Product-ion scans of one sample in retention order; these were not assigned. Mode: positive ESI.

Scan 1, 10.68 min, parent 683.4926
Peak m/z	Intensity
160.9859	0.104
295.1350	0.088
363.1878	0.109
371.2284	0.087
615.3733	0.186
615.4812	1.000
616.4760	0.411
617.4813	0.222
681.2148	0.136
681.2639	0.153

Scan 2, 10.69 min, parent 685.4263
Peak m/z	Intensity
135.0760	0.101
490.3432	0.129
615.4823	0.662
616.4905	0.694
616.5344	0.208
617.5017	0.152
678.1031	0.105
682.2558	0.137
683.6082	0.184
685.4328	1.000

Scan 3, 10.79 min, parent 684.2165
Peak m/z	Intensity
221.0891	0.578
225.0475	0.412
239.0957	0.428
267.0074	0.375
285.0146	0.234
341.0244	0.863
343.0132	0.208
355.0761	0.981
359.0366	1.000
429.0976	0.517

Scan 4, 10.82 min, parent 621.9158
Peak m/z	Intensity
321.0305	0.097
415.9836	0.099
476.0478	0.091
478.0009	0.147
478.0398	0.214
539.9272	0.105
540.0211	0.533
558.0290	0.110
620.3681	0.114
621.9149	1.000

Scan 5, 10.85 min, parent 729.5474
Peak m/z	Intensity
243.1087	0.103
270.9305	0.069
333.2051	0.060
685.4297	0.230
686.4463	0.174
687.4438	0.097
715.1766	0.069
727.4620	0.076
727.9794	0.189
729.5387	1.000

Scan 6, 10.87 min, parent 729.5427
Peak m/z	Intensity
135.1208	0.063
203.0373	0.065
211.0193	0.080
685.4290	0.151
686.4481	0.105
687.4313	0.105
726.4758	0.063
727.4648	0.088
727.9735	0.102
729.5332	1.000

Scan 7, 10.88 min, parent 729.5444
Peak m/z	Intensity
263.2367	0.080
349.1232	0.069
350.9088	0.068
671.2875	0.074
685.4230	0.065
687.4316	0.076
706.4743	0.096
727.4633	0.147
727.9952	0.089
729.5434	1.000

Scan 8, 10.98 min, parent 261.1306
Peak m/z	Intensity
137.0924	0.098
139.9936	0.094
184.0828	0.105
186.0516	0.091
212.8709	0.042
222.1585	0.101
261.1274	1.000

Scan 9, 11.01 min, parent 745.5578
Peak m/z	Intensity
195.0618	0.106
242.1396	0.068
409.1736	0.067
465.3465	0.073
521.3157	0.088
633.4222	0.307
742.5216	0.073
743.4517	0.079
743.4839	0.076
745.5571	1.000

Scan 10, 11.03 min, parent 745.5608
Peak m/z	Intensity
226.1648	0.081
233.2278	0.101
347.0094	0.074
407.0181	0.103
483.0158	0.082
521.3114	0.165
633.4247	0.288
634.4434	0.169
635.4490	0.102
745.5653	1.000

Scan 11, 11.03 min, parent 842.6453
Peak m/z	Intensity
116.9705	0.168
207.1016	0.140
236.0327	0.238
251.1717	0.144
271.1183	0.140
460.3049	0.152
730.5355	0.136
840.5286	0.136
840.6293	0.188
842.6504	1.000

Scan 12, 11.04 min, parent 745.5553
Peak m/z	Intensity
349.0294	0.132
464.2899	0.134
477.0405	0.132
480.2023	0.150
521.3004	0.219
605.6289	0.144
633.4343	0.387
635.6108	0.181
742.6660	0.122
745.5591	1.000

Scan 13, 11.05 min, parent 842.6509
Peak m/z	Intensity
227.1003	0.128
393.1044	0.098
477.2998	0.095
575.0577	0.123
602.9981	0.146
709.6246	0.114
731.5018	0.128
760.5431	0.112
840.6401	0.288
842.6489	1.000

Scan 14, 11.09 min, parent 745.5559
Peak m/z	Intensity
184.0780	0.603
238.9082	0.916
322.9335	0.733
350.1643	0.885
411.2032	0.626
463.2668	0.641
493.1725	0.641
521.3206	1.000
633.4233	0.786
677.4037	0.680

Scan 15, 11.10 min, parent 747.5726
Peak m/z	Intensity
156.0737	0.086
183.0672	0.083
295.1464	0.089
521.2790	0.090
633.4562	0.107
635.3977	0.093
635.4484	0.165
657.2559	0.082
745.5511	0.453
747.5731	1.000

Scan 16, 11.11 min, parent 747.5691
Peak m/z	Intensity
165.1685	0.048
310.0230	0.041
353.9690	0.039
522.3152	0.071
523.3121	0.047
635.4434	0.160
636.4474	0.121
725.8115	0.038
745.5460	0.141
747.5752	1.000

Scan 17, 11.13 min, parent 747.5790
Peak m/z	Intensity
308.2976	0.047
501.0298	0.040
521.6470	0.039
522.3148	0.043
548.3152	0.038
583.2665	0.055
635.4421	0.196
636.4484	0.077
637.4630	0.050
747.5750	1.000

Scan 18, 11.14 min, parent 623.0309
Peak m/z	Intensity
168.0040	0.172
331.9569	0.294
393.9679	0.270
455.9796	0.208
475.9928	0.343
477.9826	0.555
540.0048	1.000
541.0092	0.241
558.0212	0.220
623.0282	0.843

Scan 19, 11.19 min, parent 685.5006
Peak m/z	Intensity
289.1432	0.111
371.1681	0.095
431.0893	0.086
452.9068	0.102
544.0295	0.127
617.5095	1.000
618.5106	0.524
668.6342	0.097
683.2828	0.122
683.6093	0.133

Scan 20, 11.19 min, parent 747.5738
Peak m/z	Intensity
127.0168	0.127
409.1842	0.121
633.4528	0.175
634.4503	0.107
635.4514	0.404
744.5047	0.129
744.7654	0.117
744.8305	0.120
745.5571	0.468
747.5760	1.000

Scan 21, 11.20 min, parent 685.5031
Peak m/z	Intensity
327.2293	0.146
337.1212	0.091
374.9514	0.082
506.3456	0.151
516.3157	0.104
555.4194	0.128
617.5181	1.000
618.5206	0.192
619.5230	0.094
683.4620	0.135

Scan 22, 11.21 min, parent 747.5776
Peak m/z	Intensity
219.1869	0.087
633.4384	0.097
635.4544	0.110
636.4504	0.087
744.8352	0.057
744.9172	0.073
745.4647	0.061
745.5561	0.097
745.5884	0.136
747.5768	1.000

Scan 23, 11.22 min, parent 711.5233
Peak m/z	Intensity
229.1345	0.053
362.3494	0.096
399.0306	0.078
561.5345	0.057
603.9772	0.075
629.9711	0.109
643.5267	1.000
644.5252	0.403
645.5475	0.262
709.1893	0.068

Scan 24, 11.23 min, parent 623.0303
Peak m/z	Intensity
311.9513	0.157
331.9595	0.149
393.9719	0.139
455.9783	0.280
458.9869	0.129
475.9965	0.360
477.9822	0.363
540.0071	1.000
558.0182	0.300
623.0378	0.713

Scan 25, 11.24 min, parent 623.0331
Peak m/z	Intensity
292.9310	0.207
349.9615	0.152
413.9786	0.181
415.9726	0.143
455.9864	0.224
475.9948	0.369
477.9865	0.428
540.0060	1.000
558.0248	0.442
623.0265	0.934

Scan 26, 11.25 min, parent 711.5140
Peak m/z	Intensity
247.0912	0.072
486.3799	0.086
573.5071	0.083
607.3849	0.090
643.5247	1.000
644.5309	0.706
644.6013	0.063
646.5305	0.067
692.4551	0.096
709.4043	0.064

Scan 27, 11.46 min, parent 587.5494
Peak m/z	Intensity
333.0000	0.017
339.1795	0.025
393.9364	0.022
518.9562	0.025
553.3357	0.027
557.9775	0.024
567.0178	0.019
586.0305	0.027
587.5426	1.000

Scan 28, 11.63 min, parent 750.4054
Peak m/z	Intensity
109.1048	0.069
706.5728	0.070
709.2670	0.162
709.3912	1.000
709.4531	0.439
710.3912	0.488
711.3794	0.858
711.4890	0.171
712.3907	0.280
713.4507	0.080

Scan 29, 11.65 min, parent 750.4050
Peak m/z	Intensity
693.3469	0.031
709.3140	0.064
709.3781	1.000
710.3867	0.519
711.3831	0.494
712.3810	0.183
713.3669	0.067

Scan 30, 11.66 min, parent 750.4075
Peak m/z	Intensity
693.3419	0.050
709.3760	1.000
710.3795	0.406
711.3761	0.446
712.3752	0.123

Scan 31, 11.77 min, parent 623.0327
Peak m/z	Intensity
144.0067	0.097
371.9638	0.098
393.9729	0.377
413.9769	0.139
475.9869	0.191
477.9866	0.249
540.0052	0.849
541.0090	0.145
558.0120	0.472
623.0263	1.000

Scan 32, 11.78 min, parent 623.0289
Peak m/z	Intensity
289.9464	0.174
351.9523	0.226
393.9721	0.164
396.9424	0.146
413.9723	0.196
455.9756	0.277
477.9850	0.296
540.0002	1.000
558.0158	0.459
623.0292	0.686

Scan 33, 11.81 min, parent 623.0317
Peak m/z	Intensity
311.9476	0.210
333.9460	0.236
393.9733	0.198
395.9739	0.213
476.0123	0.224
477.9741	0.470
478.0017	0.306
540.0115	1.000
558.0158	0.393
623.0364	0.923

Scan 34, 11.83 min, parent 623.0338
Peak m/z	Intensity
185.9483	0.101
271.9510	0.095
289.9364	0.126
457.9708	0.125
475.9986	0.157
477.9844	0.201
540.0026	0.589
541.0156	0.159
558.0078	0.290
623.0333	1.000

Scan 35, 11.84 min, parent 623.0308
Peak m/z	Intensity
208.9677	0.139
291.9323	0.279
393.9711	0.238
413.9763	0.344
455.9836	0.398
475.9942	0.138
477.9902	0.244
540.0089	1.000
558.0266	0.179
623.0342	0.970

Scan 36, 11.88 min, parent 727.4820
Peak m/z	Intensity
207.2155	0.037
333.1257	0.035
406.9577	0.034
415.3074	0.036
604.9165	0.036
642.3722	0.062
685.4357	0.051
724.8368	0.062
725.4944	0.103
727.4809	1.000

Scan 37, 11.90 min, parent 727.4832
Peak m/z	Intensity
256.0235	0.073
423.1665	0.056
491.0916	0.051
543.5041	0.061
685.4360	0.176
724.5070	0.067
725.1772	0.069
725.4998	0.083
725.8102	0.063
727.4786	1.000

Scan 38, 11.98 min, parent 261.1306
Peak m/z	Intensity
161.1098	0.071
162.0607	0.100
202.8499	0.029
261.1288	1.000

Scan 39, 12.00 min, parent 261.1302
Peak m/z	Intensity
205.1264	0.104
206.1226	0.098
213.8881	0.092
221.8661	0.087
251.9081	0.087
261.1282	1.000

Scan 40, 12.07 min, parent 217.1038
Peak m/z	Intensity
116.9704	0.125
120.0753	0.092
132.0800	0.104
145.1007	0.099
188.1137	0.078
215.1269	0.040
217.1047	1.000

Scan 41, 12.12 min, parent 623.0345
Peak m/z	Intensity
393.9718	0.236
413.9775	0.211
455.9854	0.174
457.9762	0.166
475.9883	0.412
477.9832	0.253
540.0020	0.747
541.0026	0.128
558.0155	0.277
623.0360	1.000

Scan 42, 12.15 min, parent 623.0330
Peak m/z	Intensity
393.9674	0.140
413.9806	0.100
455.9898	0.181
475.9975	0.209
477.9905	0.388
540.0090	0.763
541.0015	0.145
558.0204	0.252
559.0283	0.099
623.0291	1.000

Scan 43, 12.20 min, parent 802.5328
Peak m/z	Intensity
146.9814	1.000
207.9989	0.131
597.4902	0.230
619.4684	0.679
620.4713	0.284
621.4818	0.206
717.4531	0.305
743.4487	0.357
744.4655	0.219
802.5286	0.605

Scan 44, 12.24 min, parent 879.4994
Peak m/z	Intensity
200.9523	0.056
226.9493	0.138
283.0184	0.289
286.9892	1.000
287.9950	0.055
301.9999	0.051
305.0003	0.097
461.2163	0.060
623.2557	0.051
879.4921	0.598

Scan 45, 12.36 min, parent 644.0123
Peak m/z	Intensity
250.8663	0.147
262.7827	0.087
274.9559	0.094
373.7654	0.143
383.0136	0.134
400.9529	0.096
427.0205	0.103
433.7184	0.118
513.9658	0.087
644.0120	1.000

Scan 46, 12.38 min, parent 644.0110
Peak m/z	Intensity
115.9642	0.117
211.0213	0.123
259.9094	0.105
276.8633	0.119
309.9536	0.104
348.8279	0.100
517.3583	0.135
517.7069	0.097
624.9852	0.096
644.0099	1.000

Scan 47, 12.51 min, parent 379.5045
Peak m/z	Intensity
113.9684	0.192
115.9576	1.000
133.9667	0.329
175.9783	0.234
192.9083	0.178
230.8936	0.252
245.1868	0.168
297.9723	0.185
337.0070	0.173
371.9799	0.168

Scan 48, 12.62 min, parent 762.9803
Peak m/z	Intensity
539.9994	0.430
602.0147	0.430
675.9685	0.260
677.9592	0.845
678.9591	0.339
695.9657	0.614
696.9829	0.322
705.9820	0.188
721.9545	1.000
739.9687	0.665

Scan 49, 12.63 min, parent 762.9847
Peak m/z	Intensity
540.0071	0.213
582.0203	0.184
602.0293	0.490
603.0243	0.138
677.9677	1.000
678.9595	0.126
695.9840	0.697
721.9561	0.614
722.9432	0.199
739.9612	0.408

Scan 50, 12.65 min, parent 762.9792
Peak m/z	Intensity
540.0121	0.236
602.0215	0.273
675.9730	0.300
677.9587	1.000
678.9559	0.234
695.9709	0.427
705.9777	0.159
721.9488	0.664
722.9545	0.246
739.9557	0.148

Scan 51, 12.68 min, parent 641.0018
Peak m/z	Intensity
214.9145	0.726
221.8902	0.356
310.9865	0.373
454.8504	0.324
477.9881	0.524
496.6887	0.414
554.8370	0.361
602.0150	1.000
622.0223	0.340
629.6520	0.512

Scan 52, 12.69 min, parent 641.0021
Peak m/z	Intensity
246.8578	0.280
306.9139	0.305
470.7637	0.251
471.0587	0.342
492.1199	0.269
505.2125	0.342
569.7148	0.327
597.8661	0.353
602.0169	1.000
603.0171	0.596

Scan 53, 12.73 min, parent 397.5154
Peak m/z	Intensity
113.9642	0.177
115.9581	1.000
131.9723	0.119
133.9694	0.525
277.9593	0.094
316.9815	0.198
328.9790	0.080
337.9887	0.107
373.9627	0.127
395.9644	0.115

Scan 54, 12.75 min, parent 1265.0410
Peak m/z	Intensity
248.8977	0.083
622.0295	0.184
643.9409	0.087
644.0168	1.000
645.0203	0.166
754.7255	0.074
799.0763	0.084
846.6375	0.075
924.6391	0.090
979.0343	0.081

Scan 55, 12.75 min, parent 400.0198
Peak m/z	Intensity
113.9642	0.283
115.9585	1.000
133.9719	0.516
227.9279	0.188
248.9781	0.228
277.9617	0.173
311.9441	0.223
313.9452	0.185
331.9547	0.264
393.9684	0.178

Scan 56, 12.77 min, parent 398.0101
Peak m/z	Intensity
113.9633	0.126
115.9589	1.000
133.9692	0.326
151.9904	0.114
270.9391	0.112
277.9630	0.143
311.9488	0.132
318.9789	0.105
331.9495	0.123
393.9775	0.151

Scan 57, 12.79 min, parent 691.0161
Peak m/z	Intensity
540.0035	0.366
582.0142	0.252
602.0200	1.000
603.0333	0.154
622.0221	0.128
639.4879	0.119
640.0067	0.109
648.9915	0.157
657.9971	0.105
675.9520	0.108

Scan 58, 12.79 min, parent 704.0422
Peak m/z	Intensity
218.8768	0.074
369.0093	0.072
383.7120	0.083
494.7509	0.094
622.0303	0.087
644.0112	1.000
645.0172	0.160
646.0149	0.145
658.0019	0.094
694.9261	0.067

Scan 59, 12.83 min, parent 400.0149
Peak m/z	Intensity
115.9583	1.000
117.9576	0.135
133.9689	0.464
134.0064	0.106
277.9604	0.197
289.9408	0.272
295.9805	0.126
298.9706	0.143
307.9728	0.136
393.9742	0.148

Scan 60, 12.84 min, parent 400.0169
Peak m/z	Intensity
115.9582	1.000
133.9696	0.348
227.9246	0.103
229.9264	0.103
247.9367	0.143
298.9743	0.081
311.9495	0.134
316.9830	0.090
328.9868	0.105
397.9658	0.109

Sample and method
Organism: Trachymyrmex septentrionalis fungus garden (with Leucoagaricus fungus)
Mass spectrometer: maXis
Study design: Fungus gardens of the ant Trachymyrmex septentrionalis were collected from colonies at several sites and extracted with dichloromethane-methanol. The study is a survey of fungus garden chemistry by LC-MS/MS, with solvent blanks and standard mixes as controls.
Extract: dichloromethane-methanol 2:1
Material: fungus garden
Method: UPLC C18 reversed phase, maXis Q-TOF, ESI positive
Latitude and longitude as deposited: 33.08 N, 81.77 W
Setting: Georgia (colony collection site)
Health: healthy
Project: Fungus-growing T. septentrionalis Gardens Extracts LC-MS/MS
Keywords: Trachymyrmex septentrionalis
